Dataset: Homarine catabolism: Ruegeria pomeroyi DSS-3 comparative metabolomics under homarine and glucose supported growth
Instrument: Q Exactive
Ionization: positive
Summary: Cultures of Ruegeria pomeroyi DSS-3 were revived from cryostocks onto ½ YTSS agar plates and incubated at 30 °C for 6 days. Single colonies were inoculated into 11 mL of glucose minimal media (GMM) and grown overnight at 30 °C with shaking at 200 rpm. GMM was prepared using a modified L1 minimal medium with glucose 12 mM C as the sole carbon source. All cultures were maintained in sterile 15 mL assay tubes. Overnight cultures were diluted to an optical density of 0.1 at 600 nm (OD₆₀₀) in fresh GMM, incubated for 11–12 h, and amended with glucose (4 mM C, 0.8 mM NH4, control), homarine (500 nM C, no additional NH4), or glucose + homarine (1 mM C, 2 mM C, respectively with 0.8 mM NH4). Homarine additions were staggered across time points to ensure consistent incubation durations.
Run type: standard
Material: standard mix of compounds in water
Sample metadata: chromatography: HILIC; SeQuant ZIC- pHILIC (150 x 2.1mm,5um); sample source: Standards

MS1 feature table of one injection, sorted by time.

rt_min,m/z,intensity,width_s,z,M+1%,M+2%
23.77,152.0360,5.9e4,74,-,-,-
23.77,200.0342,3.7e4,34,-,-,-
23.77,150.0663,2.0e4,16,-,-,-
23.77,71.0611,1.9e4,22,-,-,-
23.79,94.5471,5.5e4,10,-,-,-
23.79,120.0447,2.2e4,12,-,-,-
23.79,497.9189,1.8e4,12,-,-,-
23.80,226.1801,3.0e4,23,-,-,-
23.80,171.1379,1.9e4,16,-,-,-
23.82,179.9968,4.1e4,148,-,-,-
23.82,132.1021,1.8e4,9,-,-,-
23.83,162.9291,3.6e4,55,-,-,-
23.83,101.0280,3.2e4,21,-,-,-
23.83,240.1425,2.2e4,14,-,-,-
23.83,268.1039,1.9e4,12,-,-,-
23.85,430.9586,2.3e4,9,-,-,-
23.85,145.9344,2.2e4,7,-,-,-
23.85,223.0208,2.0e4,8,-,-,-
23.86,165.0767,3.7e4,4,-,-,-
23.86,173.0810,2.2e4,7,-,-,-
23.86,416.9788,2.1e4,6,-,-,-
23.86,174.0010,2.1e4,15,-,-,-
23.88,84.0119,9.4e4,112,-,-,-
23.88,111.0920,9.3e4,14,-,-,-
23.88,107.0860,2.8e4,8,-,-,-
23.88,185.1173,2.0e4,10,-,-,-
23.89,94.5461,7.6e4,12,-,-,-
23.89,414.9804,4.6e4,44,-,-,-
23.89,216.0949,4.4e4,24,-,-,-
23.89,127.0504,3.6e4,21,-,-,-
23.89,186.0544,2.6e4,25,-,-,-
23.89,105.0743,1.9e4,14,-,-,-
23.89,114.0746,1.9e4,11,-,-,-
23.91,214.9714,2.7e4,22,-,-,-
23.91,170.0466,2.5e4,6,-,-,-
23.91,127.0740,2.4e4,53,-,-,-
23.92,101.9847,4.1e4,48,-,-,-
23.92,188.1282,2.6e4,18,-,-,-
23.94,60.0582,1.3e5,6,-,-,-
23.94,392.2875,4.1e4,69,-,-,-
23.94,103.5510,3.5e4,23,-,-,-
23.94,114.9557,3.0e4,4,-,-,-
23.94,127.0750,2.5e4,4,-,-,-
23.94,128.0456,2.3e4,8,-,-,-
23.94,169.1223,2.1e4,39,-,-,-
23.96,304.2482,2.8e4,47,-,-,-
23.96,139.0867,2.2e4,4,-,-,-
23.99,139.0978,7.6e4,14,-,-,-
23.99,238.0349,6.3e4,97,-,-,-
23.99,112.0621,4.9e4,9,-,-,-
23.99,233.9804,4.2e4,128,-,-,-
23.99,203.9934,2.7e4,102,-,-,-
23.99,150.0662,2.6e4,8,-,-,-
23.99,416.9787,2.1e4,6,-,-,-
24.00,138.0342,3.3e4,17,-,-,-
24.00,178.0230,2.6e4,9,-,-,-
24.02,142.0544,1.4e5,116,-,-,-
24.02,212.9384,3.2e4,43,-,-,-
24.02,210.0725,2.9e4,80,-,-,-
24.02,99.0446,2.8e4,43,-,-,-
24.02,139.0503,2.3e4,27,-,-,-
24.02,123.9436,2.1e4,11,-,-,-
24.02,206.9341,2.0e4,11,-,-,-
24.03,222.0574,1.2e5,123,-,-,-
24.03,95.0444,1.2e5,60,-,-,-
24.03,137.0822,1.1e5,23,-,-,-
24.03,149.0823,4.4e4,34,-,-,-
24.03,91.0548,3.7e4,16,-,-,-
24.03,82.0658,3.1e4,17,-,-,-
24.03,163.0754,3.0e4,24,-,-,-
24.03,173.0811,2.3e4,6,-,-,-
24.03,120.0559,2.3e4,22,-,-,-
24.03,70.0407,2.0e4,10,-,-,-
24.05,328.9778,4.9e4,129,-,-,-
24.05,142.0863,2.6e4,8,-,-,-
24.05,517.8914,1.9e4,8,-,-,-
24.06,143.0109,5.9e4,31,-,-,-
24.06,179.0607,4.1e4,61,-,-,-
24.06,183.1016,2.7e4,13,-,-,-
24.06,336.1226,2.3e4,32,-,-,-
24.06,130.0500,2.3e4,27,-,-,-
24.06,332.0123,2.2e4,11,-,-,-
24.06,152.1282,2.1e4,24,-,-,-
24.08,116.0822,1.4e5,11,-,-,-
24.08,70.0658,1.2e5,14,-,-,-
24.08,129.1024,3.5e4,8,-,-,-
24.08,123.0807,3.1e4,29,-,-,-
24.08,174.1125,3.0e4,39,-,-,-
24.08,61.0511,2.8e4,24,-,-,-
24.08,307.9563,2.5e4,10,-,-,-
24.08,150.0513,2.4e4,7,-,-,-
24.08,123.0667,2.3e4,17,-,-,-
24.09,137.0822,1.2e5,5,-,-,-
24.09,125.0198,4.3e4,28,-,-,-
24.09,239.9644,4.1e4,47,-,-,-
24.09,77.0394,4.1e4,49,-,-,-
24.09,101.0281,3.7e4,20,-,-,-
24.09,186.9441,3.6e4,28,-,-,-
24.09,171.1379,2.9e4,9,-,-,-
24.09,114.9557,2.8e4,5,-,-,-
